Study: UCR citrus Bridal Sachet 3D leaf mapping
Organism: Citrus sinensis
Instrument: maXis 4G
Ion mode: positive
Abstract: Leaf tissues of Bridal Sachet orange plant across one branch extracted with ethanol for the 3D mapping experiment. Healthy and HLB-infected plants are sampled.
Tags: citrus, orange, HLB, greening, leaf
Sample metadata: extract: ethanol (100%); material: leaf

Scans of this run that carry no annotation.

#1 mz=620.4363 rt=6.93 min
# Ion m/z, relative abundance
620.443, 100
603.418, 53
617.363, 43
277.222, 36
618.374, 22
604.426, 19
293.158, 18
354.106, 17
347.165, 16
617.449, 16
596.828, 15
89.055, 15
223.150, 15
87.039, 13
164.030, 13
223.131, 12
331.169, 12
357.151, 12
462.023, 12
463.251, 12
167.009, 11
177.026, 11
359.211, 11
528.903, 11
119.086, 11
177.117, 11
301.157, 11
483.036, 11

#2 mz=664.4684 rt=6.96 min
# Ion m/z, relative abundance
664.469, 100
177.112, 26
647.440, 17
419.235, 14
548.257, 14
403.184, 14
661.435, 13
309.216, 12
351.186, 12
445.008, 12
267.160, 11
347.979, 11
360.212, 11
593.271, 11
275.997, 10
312.110, 10
499.590, 10
501.815, 10
550.008, 10
591.176, 10
599.114, 10
159.109, 10
645.219, 10
662.229, 10
194.094, 9
221.129, 9
372.989, 9
466.013, 9

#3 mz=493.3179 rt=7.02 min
# Ion m/z, relative abundance
493.312, 100
473.286, 23
294.973, 18
89.060, 16
375.172, 16
469.029, 15
198.171, 13
298.161, 12
468.766, 12
221.137, 12
120.087, 11
273.121, 11
305.180, 11
309.870, 11
281.151, 10
370.067, 10
370.905, 10
437.197, 10
303.120, 9
352.133, 9
439.244, 9
481.799, 9
97.096, 9
430.772, 9
267.158, 8
283.150, 8
387.172, 8
181.072, 8

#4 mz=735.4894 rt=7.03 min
# Ion m/z, relative abundance
735.489, 100
520.030, 7
733.369, 6
527.397, 6
309.969, 6
705.456, 6
733.528, 6
116.067, 5
232.187, 5
233.186, 5
267.142, 5
695.716, 5
701.004, 5
732.596, 5
355.066, 5
359.212, 5
436.283, 5
466.045, 5
640.330, 5
684.090, 5
213.153, 4
477.303, 4
733.491, 4
240.127, 4
570.842, 4
287.126, 4
210.902, 4
480.231, 4

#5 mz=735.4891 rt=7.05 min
# Ion m/z, relative abundance
735.487, 100
718.405, 9
233.177, 9
561.764, 6
239.997, 6
733.458, 6
253.144, 5
270.983, 5
703.287, 5
277.213, 5
262.055, 5
717.557, 5
281.206, 5
297.093, 5
307.188, 5
335.212, 5
477.045, 5
365.230, 4
337.208, 4
340.700, 4
542.366, 4
576.119, 4
116.048, 4
268.137, 4
313.925, 4
255.118, 4
429.156, 4
505.172, 4

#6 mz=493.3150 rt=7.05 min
# Ion m/z, relative abundance
493.315, 100
242.972, 16
119.085, 12
478.535, 12
320.289, 12
389.480, 12
131.084, 11
277.181, 11
398.113, 11
145.098, 11
261.154, 11
125.061, 10
426.490, 9
436.001, 9
381.179, 9
165.060, 8
217.123, 8
241.039, 8
489.562, 8
147.025, 7
229.163, 7
269.107, 7
336.111, 7
427.036, 7
207.056, 7
381.146, 6
221.140, 6
490.856, 6

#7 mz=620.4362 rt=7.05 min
# Ion m/z, relative abundance
620.443, 100
617.370, 84
603.416, 32
618.378, 21
604.420, 18
277.221, 15
177.107, 14
163.110, 13
574.117, 13
460.234, 13
518.304, 12
565.171, 12
243.084, 12
109.035, 12
188.067, 12
259.223, 12
617.297, 12
133.081, 10
456.887, 10
90.059, 10
119.044, 10
299.113, 10
409.294, 10
202.134, 9
562.784, 9
389.129, 9
612.761, 9
226.951, 8

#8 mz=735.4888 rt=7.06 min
# Ion m/z, relative abundance
735.490, 100
235.141, 6
715.259, 6
733.514, 5
699.392, 4
117.094, 4
189.123, 4
352.113, 4
411.147, 4
118.093, 4
610.419, 4
140.063, 4
181.123, 4
543.406, 3
243.007, 3
281.174, 3
100.942, 3
332.221, 3
615.298, 3
318.937, 3
478.939, 3
684.156, 3
717.410, 3
300.953, 3
444.198, 3
613.577, 3
683.384, 3
311.202, 3

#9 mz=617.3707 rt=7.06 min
# Ion m/z, relative abundance
617.369, 100
469.025, 16
274.124, 15
117.090, 14
190.911, 13
81.069, 12
192.135, 10
389.163, 10
479.034, 10
583.342, 10
308.161, 10
491.292, 10
339.183, 10
241.070, 9
403.240, 9
448.177, 9
310.974, 9
484.129, 9
562.991, 9
133.083, 8
152.079, 8
603.419, 8
614.860, 8
178.115, 8
204.080, 8
526.363, 8
333.095, 8
89.053, 7

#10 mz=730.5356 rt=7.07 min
# Ion m/z, relative abundance
730.531, 100
175.135, 83
685.379, 81
433.248, 74
118.093, 69
620.831, 69
163.075, 67
435.020, 67
303.215, 64
357.143, 62
480.158, 62
481.219, 62
115.073, 60
175.114, 60
533.135, 60
261.183, 57
278.117, 55
524.704, 55
540.168, 55
117.086, 52
173.038, 52
486.865, 52
341.370, 50
247.202, 48
251.076, 48
291.220, 48
481.394, 48
621.789, 48

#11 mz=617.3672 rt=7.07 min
# Ion m/z, relative abundance
617.367, 100
133.088, 28
615.354, 14
533.637, 10
389.242, 10
389.196, 10
87.039, 9
573.110, 9
308.881, 9
578.112, 9
130.938, 8
177.129, 8
553.548, 8
603.422, 8
387.098, 7
545.378, 7
615.803, 7
390.210, 7
453.709, 7
328.193, 7
278.215, 7
343.922, 6
333.229, 6
568.199, 6
172.962, 6
207.128, 6
549.121, 6
121.063, 6

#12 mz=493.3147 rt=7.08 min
# Ion m/z, relative abundance
493.314, 100
281.175, 21
267.160, 17
378.410, 16
95.084, 15
136.054, 14
473.300, 14
329.977, 13
333.879, 12
345.099, 12
491.302, 12
153.053, 11
326.197, 11
176.108, 10
415.302, 10
276.195, 9
478.823, 9
221.136, 9
479.205, 9
156.066, 9
365.141, 9
395.080, 9
271.067, 8
344.136, 7
449.028, 7
490.384, 7
129.068, 7
269.132, 7

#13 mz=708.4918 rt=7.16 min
# Ion m/z, relative abundance
708.489, 100
691.462, 19
637.148, 16
416.119, 13
91.047, 12
649.065, 11
674.492, 11
436.263, 10
199.926, 10
255.085, 10
451.334, 9
97.020, 9
254.053, 9
329.939, 9
359.237, 9
535.333, 9
148.079, 8
193.025, 8
443.802, 8
481.314, 8
621.886, 8
628.398, 8
660.246, 8
665.022, 8
692.425, 8
149.091, 8
271.153, 8
611.905, 8

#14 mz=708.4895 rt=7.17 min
# Ion m/z, relative abundance
277.221, 100
569.655, 36
691.460, 36
177.124, 35
704.157, 32
227.050, 30
278.227, 30
275.164, 28
673.262, 27
643.082, 26
682.035, 26
279.149, 25
134.086, 24
375.264, 22
404.860, 22
543.352, 22
89.058, 22
307.101, 22
175.087, 21
221.141, 21
287.147, 21
344.142, 21
147.079, 20
275.239, 20
327.198, 20
496.082, 20
498.121, 19
621.310, 19

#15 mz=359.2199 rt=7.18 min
# Ion m/z, relative abundance
359.222, 100
162.993, 6
341.249, 5
308.181, 4
317.175, 4
297.226, 4
306.902, 4
94.028, 4
289.130, 4
180.926, 4
190.102, 3
323.933, 3
169.107, 3
341.201, 3
357.171, 3
357.257, 3
136.928, 3
175.075, 3
257.104, 2
288.931, 2
317.209, 2
304.923, 2
108.952, 2

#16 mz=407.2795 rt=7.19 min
# Ion m/z, relative abundance
407.278, 100
405.267, 98
360.184, 21
304.021, 16
325.073, 13
256.003, 11
383.846, 11
405.208, 11
387.237, 9
339.151, 9
149.008, 9
213.049, 9
361.183, 8
260.013, 8
306.155, 8
397.171, 8
222.209, 7
271.124, 7
300.204, 7
133.083, 7
369.199, 7
371.241, 7
315.192, 6
178.948, 6
404.670, 6
307.009, 5
315.029, 5
358.012, 5

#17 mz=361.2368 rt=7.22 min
# Ion m/z, relative abundance
361.239, 100
359.223, 31
155.100, 2
168.044, 2
320.093, 2
351.018, 2
285.111, 2
321.192, 1
347.165, 1
355.952, 1
314.151, 1
90.974, 1
333.222, 1
113.052, 1
358.691, 1
77.015, 1
182.233, 1
358.785, 1
265.095, 1
335.867, 1
256.093, 1

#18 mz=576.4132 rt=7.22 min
# Ion m/z, relative abundance
576.417, 100
559.384, 32
89.052, 18
133.082, 14
277.216, 13
527.011, 13
509.052, 10
369.009, 9
233.203, 9
542.359, 9
335.187, 8
574.222, 8
333.246, 8
419.029, 8
77.035, 7
211.120, 7
121.064, 7
126.096, 7
243.121, 7
419.110, 7
460.537, 7
462.530, 7
91.051, 7
131.069, 7
322.212, 6
323.186, 6
396.215, 6
561.405, 6

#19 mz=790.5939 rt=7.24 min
# Ion m/z, relative abundance
790.588, 100
117.088, 28
361.653, 24
233.173, 23
309.278, 18
774.580, 18
349.275, 17
560.244, 16
788.375, 16
107.081, 16
465.229, 16
99.088, 15
504.222, 15
773.568, 15
323.030, 15
588.838, 14
452.283, 14
103.033, 13
206.914, 13
281.181, 13
447.291, 13
435.255, 12
672.925, 12
189.044, 12
349.249, 12
438.888, 12
609.257, 12
629.810, 12

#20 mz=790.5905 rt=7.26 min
# Ion m/z, relative abundance
790.588, 100
175.134, 84
117.089, 38
706.348, 33
407.214, 31
407.292, 30
281.193, 29
537.223, 28
254.161, 24
89.053, 21
441.316, 21
291.226, 20
105.068, 19
504.186, 19
552.254, 19
147.079, 18
263.086, 18
491.087, 18
536.165, 17
565.289, 17
705.347, 17
742.064, 17
357.269, 16
501.143, 16
563.381, 16
583.096, 16
604.029, 16
159.081, 15

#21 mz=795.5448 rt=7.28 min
# Ion m/z, relative abundance
795.546, 100
791.420, 18
791.590, 12
793.424, 9
407.180, 9
705.349, 6
792.438, 6
233.187, 6
135.116, 5
496.546, 5
301.162, 5
481.213, 5
542.656, 4
234.188, 4
249.150, 4
706.358, 4
792.964, 4
87.040, 4
538.259, 4
281.166, 4
318.984, 4
437.091, 4
227.128, 4
296.027, 4
496.226, 4
238.097, 4
701.136, 4
349.266, 3

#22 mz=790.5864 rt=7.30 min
# Ion m/z, relative abundance
790.588, 100
175.135, 44
95.081, 31
637.332, 31
301.091, 28
465.207, 27
291.217, 25
368.277, 25
117.092, 24
423.296, 23
760.406, 22
705.312, 22
165.135, 20
227.115, 20
779.537, 20
537.229, 19
620.117, 19
350.271, 18
433.255, 18
436.276, 18
233.174, 18
608.312, 18
779.275, 18
254.153, 17
373.189, 17
491.288, 17
602.362, 17
663.344, 17

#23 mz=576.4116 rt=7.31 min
# Ion m/z, relative abundance
576.416, 100
559.385, 70
560.384, 28
89.056, 15
277.213, 14
561.377, 13
133.084, 10
177.112, 10
233.188, 10
521.184, 8
259.208, 8
263.065, 8
530.106, 8
523.101, 7
321.239, 7
93.064, 6
472.027, 6
279.212, 6
313.112, 6
504.696, 6
232.889, 6
447.258, 6
448.247, 6
528.735, 6
544.507, 6
192.104, 5
253.976, 5
379.177, 5

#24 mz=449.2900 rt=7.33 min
# Ion m/z, relative abundance
449.296, 100
447.303, 11
114.999, 9
350.987, 9
389.247, 8
362.913, 8
367.181, 8
130.048, 7
291.052, 7
365.169, 7
232.904, 7
447.150, 7
371.028, 6
351.240, 5
199.856, 4

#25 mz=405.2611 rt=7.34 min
# Ion m/z, relative abundance
405.267, 100
187.071, 16
171.027, 15
123.111, 14
171.000, 13
179.951, 12
195.053, 12
229.077, 11
308.020, 11
359.022, 11
131.070, 10
208.126, 10
134.999, 10
99.039, 10
133.083, 10
271.875, 8
109.061, 8
301.182, 7
267.108, 6
293.145, 6
351.047, 6
301.069, 6
400.839, 5

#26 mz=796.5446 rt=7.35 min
# Ion m/z, relative abundance
796.551, 100
259.204, 19
359.208, 18
89.055, 18
216.961, 16
461.123, 14
480.282, 14
779.511, 14
780.543, 14
637.476, 14
353.221, 13
781.502, 12
371.066, 11
378.801, 11
216.887, 11
233.190, 11
473.135, 11
484.821, 11
751.609, 11
137.055, 10
247.197, 10
711.840, 10
188.053, 10
332.210, 10
667.408, 10
277.218, 9
444.018, 9
555.750, 9

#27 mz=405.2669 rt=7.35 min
# Ion m/z, relative abundance
403.231, 100
403.188, 83
163.003, 74
334.148, 71
290.180, 67
331.227, 67
403.131, 60
190.132, 55
250.844, 55
135.059, 50
225.083, 43
318.040, 43
335.217, 43
299.116, 40
303.227, 40
313.078, 40
374.097, 40
175.090, 38
364.968, 38

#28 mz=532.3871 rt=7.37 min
# Ion m/z, relative abundance
532.389, 100
515.361, 91
133.083, 35
403.242, 33
277.219, 28
516.360, 23
121.060, 22
89.055, 19
273.101, 16
428.275, 15
395.161, 14
233.190, 13
182.117, 12
296.865, 12
372.015, 12
90.059, 11
322.253, 11
278.085, 10
325.131, 10
356.016, 10
139.108, 10
415.293, 10
259.212, 10
319.866, 10
497.795, 10
186.888, 9
315.182, 9
326.955, 9

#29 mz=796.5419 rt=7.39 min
# Ion m/z, relative abundance
796.547, 100
233.195, 31
793.424, 25
792.397, 20
177.109, 19
133.084, 18
165.093, 17
454.321, 17
262.108, 17
131.001, 16
561.174, 15
283.103, 15
162.131, 14
158.042, 14
148.081, 13
297.058, 13
489.245, 13
663.328, 13
794.532, 13
292.079, 12
437.201, 12
586.755, 12
753.049, 12
156.039, 12
640.954, 12
783.772, 12
794.440, 12
240.035, 11

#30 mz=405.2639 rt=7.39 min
# Ion m/z, relative abundance
405.265, 100
324.083, 14
133.089, 12
299.117, 12
188.959, 10
259.133, 10
281.103, 9
343.163, 8
384.839, 8
403.224, 8
189.044, 7
288.976, 7
293.140, 7
191.983, 6
251.072, 6
255.094, 6
403.068, 6
373.089, 5
338.983, 4

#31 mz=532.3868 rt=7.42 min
# Ion m/z, relative abundance
532.393, 100
515.359, 50
89.055, 37
403.230, 29
516.353, 24
277.217, 20
177.108, 19
321.254, 16
233.186, 12
233.139, 12
473.115, 11
517.358, 11
260.132, 10
263.155, 10
338.962, 10
465.235, 10
352.902, 9
282.985, 9
453.133, 9
229.153, 9
471.330, 9
363.181, 8
233.077, 8
478.032, 8
145.068, 8
167.105, 8
263.077, 8
285.014, 8

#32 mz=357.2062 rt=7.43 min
# Ion m/z, relative abundance
357.207, 100
227.129, 17
313.912, 13
222.943, 12
133.099, 11
191.018, 11
355.243, 11
121.063, 10
268.956, 10
189.086, 10
203.151, 10
219.046, 9
175.114, 9
204.919, 8
245.216, 8
355.232, 8
190.997, 8
255.135, 8
265.020, 7
346.864, 7
189.021, 6
293.207, 6

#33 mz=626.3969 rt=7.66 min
# Ion m/z, relative abundance
626.397, 100
287.147, 6
375.198, 4
623.451, 3
232.093, 3
218.078, 2
188.066, 2
171.060, 2
199.092, 2
553.292, 2
303.136, 2
606.425, 2
623.263, 2
276.121, 2
606.407, 2
243.125, 2
215.087, 2

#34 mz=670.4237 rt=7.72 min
# Ion m/z, relative abundance
670.423, 100
243.123, 5
666.458, 4
171.066, 4
419.235, 3
199.098, 3
667.470, 3
376.209, 3
597.324, 2
303.137, 2
259.126, 2
188.067, 2
262.102, 2
331.174, 2
287.145, 2
155.070, 2
435.220, 2

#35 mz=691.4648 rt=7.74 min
# Ion m/z, relative abundance
691.468, 100
133.087, 52
89.056, 40
221.136, 35
233.191, 31
321.245, 31
643.208, 26
277.218, 25
234.198, 23
87.039, 22
177.110, 17
644.206, 16
175.096, 16
278.220, 14
259.204, 14
191.111, 13
322.246, 13
648.458, 13
303.235, 11
403.256, 11
165.086, 11
579.370, 11
219.122, 10
519.385, 10
119.048, 10
121.064, 10
163.110, 10
395.317, 10

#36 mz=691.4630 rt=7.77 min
# Ion m/z, relative abundance
691.471, 100
277.218, 51
133.085, 49
177.107, 42
321.246, 37
87.044, 27
233.198, 23
89.054, 22
309.186, 21
221.139, 19
299.212, 16
165.091, 16
429.242, 15
501.681, 14
257.173, 14
614.200, 14
147.079, 13
434.182, 13
322.262, 12
689.440, 12
121.061, 12
135.076, 12
579.321, 12
177.130, 12
349.175, 12
441.076, 12
688.414, 12
89.040, 11

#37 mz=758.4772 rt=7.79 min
# Ion m/z, relative abundance
758.475, 100
755.538, 8
465.215, 6
287.149, 5
259.117, 5
155.067, 5
243.124, 4
685.349, 4
754.516, 4
271.149, 4
141.051, 4
539.364, 4
558.390, 4
535.288, 4
657.718, 3
171.063, 3
540.377, 3
479.255, 3
483.060, 3
233.195, 3
270.176, 3
147.109, 3
156.079, 3
507.273, 3
645.323, 3
720.146, 3
89.047, 2
363.091, 2

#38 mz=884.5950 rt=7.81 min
# Ion m/z, relative abundance
884.596, 100
89.059, 23
234.196, 20
175.093, 16
233.191, 15
287.155, 15
167.106, 13
277.214, 12
868.559, 11
87.041, 9
90.060, 9
303.124, 9
867.576, 9
147.075, 8
448.804, 8
744.700, 8
162.097, 8
177.081, 8
789.056, 8
816.404, 8
573.756, 7
660.298, 7
93.068, 7
116.055, 7
295.105, 7
673.472, 7
791.385, 7
832.490, 7

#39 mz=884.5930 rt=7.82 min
# Ion m/z, relative abundance
884.589, 100
233.194, 20
277.210, 18
121.066, 14
229.141, 14
133.085, 13
278.221, 12
203.137, 12
357.162, 11
241.033, 10
877.875, 10
89.056, 10
701.475, 9
569.315, 9
179.107, 9
285.151, 9
470.053, 9
117.067, 8
466.853, 8
227.119, 8
579.200, 8
408.279, 8
679.845, 8
845.202, 8
87.047, 7
177.144, 7
286.116, 7
122.065, 7

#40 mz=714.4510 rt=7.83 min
# Ion m/z, relative abundance
714.448, 100
710.501, 7
641.364, 4
127.030, 4
375.199, 3
391.184, 3
711.503, 3
435.224, 3
287.143, 3
475.201, 2
479.254, 2
241.082, 2
464.246, 2
100.077, 2
401.270, 2
215.092, 2
243.126, 2
376.130, 2
361.085, 2
417.258, 2
463.251, 2
507.269, 2
449.284, 2
407.243, 2
155.063, 2
331.151, 2
82.941, 2
246.103, 2

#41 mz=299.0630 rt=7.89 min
# Ion m/z, relative abundance
299.065, 100
283.030, 22
223.031, 12
205.150, 10
167.108, 9
189.043, 8
266.980, 8
273.076, 8
265.025, 8
267.006, 8
283.183, 8
241.139, 7
215.012, 7
271.099, 6
207.059, 6
261.226, 6
175.978, 6
229.123, 6
257.154, 6
275.056, 6
289.124, 6
118.998, 5
281.059, 5
83.080, 5
168.984, 5
208.959, 5
243.161, 5
268.755, 5

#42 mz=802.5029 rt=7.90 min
# Ion m/z, relative abundance
802.500, 100
798.554, 23
551.290, 7
165.067, 6
89.055, 6
303.146, 5
523.288, 5
347.173, 5
342.688, 5
435.219, 5
606.129, 5
682.757, 5
175.139, 4
331.182, 4
463.084, 4
262.104, 4
245.097, 4
625.442, 4
233.094, 4
391.220, 4
90.975, 4
117.085, 4
285.146, 4
391.193, 4
507.345, 4
765.359, 4
799.537, 4
557.331, 3

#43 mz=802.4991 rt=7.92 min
# Ion m/z, relative abundance
802.499, 100
798.531, 11
799.549, 7
551.311, 5
243.122, 5
359.192, 5
800.459, 5
155.064, 4
393.868, 4
179.119, 4
133.086, 4
362.885, 4
375.199, 4
260.136, 4
246.108, 4
525.698, 4
573.866, 4
181.042, 3
213.087, 3
300.956, 3
495.272, 3
611.722, 3
172.074, 3
581.033, 3
244.085, 3
729.406, 3
730.973, 3
427.699, 3

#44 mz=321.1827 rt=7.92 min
# Ion m/z, relative abundance
321.182, 100
299.177, 24
299.066, 19
162.063, 17
95.081, 15
272.954, 15
262.073, 13
319.084, 12
303.241, 11
217.167, 11
265.005, 10
275.244, 9
275.199, 9
246.977, 8
258.056, 8
282.901, 8
277.100, 8
319.161, 8
149.008, 6
176.114, 6
283.040, 6
306.845, 6
195.103, 5

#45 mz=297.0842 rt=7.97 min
# Ion m/z, relative abundance
283.031, 100
267.001, 97
225.042, 63
209.012, 42
265.020, 36
267.997, 33
248.997, 30
284.031, 29
85.096, 26
281.048, 25
247.940, 23
179.000, 21
221.003, 19
195.164, 17
221.966, 17
229.024, 15
282.994, 15
281.020, 13
282.053, 13
227.027, 12
225.177, 10
224.853, 9

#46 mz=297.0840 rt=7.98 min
# Ion m/z, relative abundance
266.998, 100
283.031, 92
225.043, 65
281.044, 41
265.020, 20
192.001, 19
284.032, 19
226.994, 19
120.980, 17
75.039, 17
236.123, 16
207.036, 16
206.990, 15
184.965, 15
222.898, 13
228.021, 13
236.981, 13
151.106, 13
231.008, 12
292.206, 12
223.027, 11
297.085, 11
227.046, 10
266.017, 10
198.992, 9
288.940, 9
241.939, 9
268.005, 9

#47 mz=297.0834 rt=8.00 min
# Ion m/z, relative abundance
283.027, 100
225.044, 91
267.006, 58
281.064, 51
210.011, 43
265.019, 42
113.051, 39
223.016, 39
284.035, 38
280.243, 36
213.107, 34
245.229, 33
225.150, 32
282.053, 32
147.073, 29
190.994, 29
249.982, 29
295.222, 29
242.032, 28
213.046, 26
268.995, 26
203.066, 25
222.992, 25
225.011, 25
224.025, 22
233.065, 17
251.089, 16
243.164, 14

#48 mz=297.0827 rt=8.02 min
# Ion m/z, relative abundance
266.999, 100
276.031, 89
89.061, 70
281.060, 66
280.244, 64
183.078, 61
268.000, 57
147.042, 50
228.979, 50
233.181, 45
177.110, 43
279.231, 39
167.023, 36
295.214, 36
286.006, 34
161.059, 25
280.182, 25

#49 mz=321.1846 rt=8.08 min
# Ion m/z, relative abundance
321.186, 100
259.206, 12
281.048, 11
175.151, 9
303.194, 9
305.253, 8
319.243, 8
163.025, 7
251.090, 7
127.049, 6
259.075, 6
307.216, 5
132.092, 5
194.893, 5

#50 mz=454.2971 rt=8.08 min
# Ion m/z, relative abundance
451.298, 100
285.098, 82
452.221, 71
452.748, 58
89.056, 50
311.264, 33
346.749, 32
89.035, 30
355.287, 25
123.033, 24
389.719, 24
211.063, 23
265.805, 23
387.740, 23
447.218, 23
354.418, 22
376.005, 22
176.139, 20
279.974, 20
313.136, 20
387.231, 20
451.820, 19
215.105, 18
259.089, 18
142.939, 18
321.053, 18
341.148, 18
407.210, 18

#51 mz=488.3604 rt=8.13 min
# Ion m/z, relative abundance
471.333, 100
488.362, 86
359.207, 44
472.344, 28
133.085, 24
89.056, 21
233.189, 18
177.113, 14
277.215, 13
121.061, 10
165.086, 10
209.114, 7
360.207, 7
321.246, 6
147.079, 5
131.066, 5
278.220, 5
486.271, 5
473.336, 4
221.015, 4
303.232, 4
243.122, 4
202.081, 4
207.139, 4
294.978, 4
380.209, 4
254.149, 4
149.093, 4
